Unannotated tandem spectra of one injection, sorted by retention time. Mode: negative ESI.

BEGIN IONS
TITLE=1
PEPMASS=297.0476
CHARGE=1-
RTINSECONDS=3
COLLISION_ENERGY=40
119.874 237
149.010 886
264.985 484
297.047 999
END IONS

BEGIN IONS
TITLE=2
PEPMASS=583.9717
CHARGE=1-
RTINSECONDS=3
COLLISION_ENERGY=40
59.537 848
97.619 970
173.488 981
182.419 959
285.410 979
483.682 999
END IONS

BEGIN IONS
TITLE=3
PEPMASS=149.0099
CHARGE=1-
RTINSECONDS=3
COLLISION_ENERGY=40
56.141 220
62.720 218
70.197 238
94.108 184
101.034 209
149.010 999
END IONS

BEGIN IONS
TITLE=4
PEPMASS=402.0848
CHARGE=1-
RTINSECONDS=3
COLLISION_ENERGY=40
58.088 904
67.911 999
180.147 966
309.309 868
321.352 847
337.263 855
END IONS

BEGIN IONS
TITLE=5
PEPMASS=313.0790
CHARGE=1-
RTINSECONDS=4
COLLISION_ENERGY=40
91.023 938
101.128 461
208.962 512
266.861 519
302.298 999
END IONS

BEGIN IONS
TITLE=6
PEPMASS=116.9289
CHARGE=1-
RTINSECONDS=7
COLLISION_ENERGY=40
87.370 27
99.926 380
100.926 51
116.929 999
END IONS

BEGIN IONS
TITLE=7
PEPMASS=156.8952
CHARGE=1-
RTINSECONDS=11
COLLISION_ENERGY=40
93.926 54
97.066 75
156.895 999
END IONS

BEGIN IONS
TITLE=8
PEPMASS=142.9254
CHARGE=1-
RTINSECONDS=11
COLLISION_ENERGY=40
80.965 205
142.925 999
END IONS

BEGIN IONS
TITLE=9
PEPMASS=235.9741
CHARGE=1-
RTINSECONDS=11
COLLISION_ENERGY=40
54.333 78
59.014 999
86.500 98
87.878 74
191.985 131
END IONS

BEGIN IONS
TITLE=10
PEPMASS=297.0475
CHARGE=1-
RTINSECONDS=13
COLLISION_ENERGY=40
149.010 577
149.117 118
172.940 131
264.985 289
281.020 128
297.047 999
END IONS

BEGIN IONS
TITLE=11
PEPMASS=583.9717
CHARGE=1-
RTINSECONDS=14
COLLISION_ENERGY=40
54.430 811
54.632 707
66.856 678
68.242 719
69.913 668
79.182 816
80.241 744
114.166 999
152.509 820
244.012 815
END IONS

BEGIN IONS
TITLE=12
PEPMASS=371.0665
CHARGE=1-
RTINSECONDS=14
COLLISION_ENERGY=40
89.043 158
110.083 110
149.010 591
223.029 999
END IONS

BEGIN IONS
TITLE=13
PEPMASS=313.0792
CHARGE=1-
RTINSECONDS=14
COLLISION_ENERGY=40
91.022 764
97.105 763
110.938 780
302.286 999
END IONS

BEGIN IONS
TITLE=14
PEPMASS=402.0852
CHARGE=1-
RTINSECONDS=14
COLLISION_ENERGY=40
53.016 999
74.002 981
107.089 851
339.376 958
END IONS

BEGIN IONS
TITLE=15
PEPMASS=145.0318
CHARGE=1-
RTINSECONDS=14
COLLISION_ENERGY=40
54.047 275
71.951 306
87.026 999
98.065 317
101.005 463
145.032 715
END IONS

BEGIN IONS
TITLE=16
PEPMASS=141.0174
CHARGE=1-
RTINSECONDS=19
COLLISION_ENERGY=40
51.742 807
59.014 999
79.386 867
END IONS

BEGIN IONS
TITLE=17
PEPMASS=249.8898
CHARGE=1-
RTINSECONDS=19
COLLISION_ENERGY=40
55.729 963
79.345 999
82.860 852
120.221 912
129.905 907
147.426 980
246.064 988
END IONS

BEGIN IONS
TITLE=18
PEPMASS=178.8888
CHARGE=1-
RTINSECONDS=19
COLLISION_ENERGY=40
50.470 857
65.344 878
83.039 968
85.534 962
90.214 967
144.924 819
161.572 992
164.460 984
172.046 999
END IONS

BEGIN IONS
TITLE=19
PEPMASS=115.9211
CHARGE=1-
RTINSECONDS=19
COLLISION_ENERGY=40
50.524 817
50.642 999
66.800 779
73.176 782
84.913 839
99.391 847
END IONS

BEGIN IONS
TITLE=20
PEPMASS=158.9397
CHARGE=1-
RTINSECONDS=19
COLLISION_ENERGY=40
61.241 858
62.003 899
69.082 999
97.146 935
97.491 891
108.341 972
END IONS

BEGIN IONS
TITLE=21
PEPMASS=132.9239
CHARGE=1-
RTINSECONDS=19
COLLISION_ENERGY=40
66.121 909
66.887 920
80.760 999
90.623 905
101.138 941
END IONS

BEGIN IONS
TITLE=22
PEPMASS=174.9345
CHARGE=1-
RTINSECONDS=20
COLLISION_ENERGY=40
50.642 719
57.201 737
73.073 999
149.121 783
END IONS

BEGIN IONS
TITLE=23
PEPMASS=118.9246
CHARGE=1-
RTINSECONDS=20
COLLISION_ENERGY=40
60.519 863
83.614 849
105.208 832
112.303 999
END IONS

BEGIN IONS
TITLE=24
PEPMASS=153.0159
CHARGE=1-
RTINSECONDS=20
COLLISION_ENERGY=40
52.717 961
53.510 843
73.071 974
107.869 932
124.382 999
129.909 907
END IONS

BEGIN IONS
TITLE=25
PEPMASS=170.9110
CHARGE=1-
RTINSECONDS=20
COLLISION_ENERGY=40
55.990 973
58.773 998
72.534 934
74.689 999
90.924 892
96.099 955
123.246 880
149.201 944
END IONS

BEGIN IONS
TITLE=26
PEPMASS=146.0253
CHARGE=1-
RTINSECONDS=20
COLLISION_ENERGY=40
79.502 350
95.632 342
118.905 372
140.826 359
146.025 999
END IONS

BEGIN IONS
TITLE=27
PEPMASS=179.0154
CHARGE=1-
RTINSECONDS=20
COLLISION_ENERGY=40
63.791 947
74.632 828
89.035 903
112.904 900
124.404 943
126.266 999
END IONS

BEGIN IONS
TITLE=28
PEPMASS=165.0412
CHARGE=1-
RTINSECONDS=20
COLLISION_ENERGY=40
72.901 31
74.991 90
80.926 37
91.022 48
93.001 39
149.010 999
165.042 172
END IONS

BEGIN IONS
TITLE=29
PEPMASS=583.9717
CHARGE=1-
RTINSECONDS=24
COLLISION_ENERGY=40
51.516 741
51.829 697
54.466 701
57.585 787
168.125 728
297.254 999
END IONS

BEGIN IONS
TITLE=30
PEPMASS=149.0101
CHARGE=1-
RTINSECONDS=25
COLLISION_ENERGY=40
51.014 307
51.617 396
52.832 270
60.103 310
63.883 282
82.794 370
114.172 332
120.300 286
120.541 302
149.010 999
END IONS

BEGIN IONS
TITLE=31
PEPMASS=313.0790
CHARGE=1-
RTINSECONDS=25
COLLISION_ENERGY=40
91.023 671
262.030 454
271.277 468
302.296 999
END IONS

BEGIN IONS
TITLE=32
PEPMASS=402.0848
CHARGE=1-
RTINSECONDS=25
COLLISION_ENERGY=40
201.483 610
268.246 546
302.283 999
END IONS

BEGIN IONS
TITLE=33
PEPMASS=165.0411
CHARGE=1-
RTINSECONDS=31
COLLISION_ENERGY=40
74.991 64
91.023 44
93.002 45
102.999 36
149.010 999
165.041 175
END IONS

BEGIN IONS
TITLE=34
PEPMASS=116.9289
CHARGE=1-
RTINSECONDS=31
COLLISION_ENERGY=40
99.926 298
100.926 34
116.929 999
END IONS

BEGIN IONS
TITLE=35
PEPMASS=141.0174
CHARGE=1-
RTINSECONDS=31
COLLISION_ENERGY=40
59.014 999
61.617 30
END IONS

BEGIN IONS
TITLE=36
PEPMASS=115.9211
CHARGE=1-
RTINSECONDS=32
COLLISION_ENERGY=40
99.926 433
115.921 999
END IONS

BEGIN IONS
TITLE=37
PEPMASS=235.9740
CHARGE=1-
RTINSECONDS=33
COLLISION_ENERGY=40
59.014 999
191.984 88
208.951 32
235.974 48
END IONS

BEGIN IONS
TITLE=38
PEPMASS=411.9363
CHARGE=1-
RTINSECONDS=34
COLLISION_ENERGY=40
59.014 999
99.926 44
189.878 30
191.984 84
233.867 33
234.975 171
235.974 585
END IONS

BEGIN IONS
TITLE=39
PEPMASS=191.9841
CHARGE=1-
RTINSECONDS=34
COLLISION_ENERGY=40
59.014 999
107.927 69
END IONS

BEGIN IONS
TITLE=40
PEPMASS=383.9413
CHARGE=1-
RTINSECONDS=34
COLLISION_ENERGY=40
59.014 999
177.969 74
191.985 34
193.963 126
207.980 196
234.976 39
235.974 470
302.277 57
END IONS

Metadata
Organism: Mus musculus
Acquired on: Thermo Q Exactive HF hybrid Orbitrap
Preparation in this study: Cortex ground in liquid nitrogen, extracted with 80% methanol, diluted to 53% methanol, centrifuged. Reversed-phase UHPLC (Hypersil GOLD aQ) on Q Exactive HF, positive and negative modes; Compound Discoverer 3.1.
Strain: C57 (wild-type control for Shank3b)
Genotype: wild type
Material: anterior cingulate cortex
Run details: sample source: Anterior Cingulate Cortex; treatment: WT
Data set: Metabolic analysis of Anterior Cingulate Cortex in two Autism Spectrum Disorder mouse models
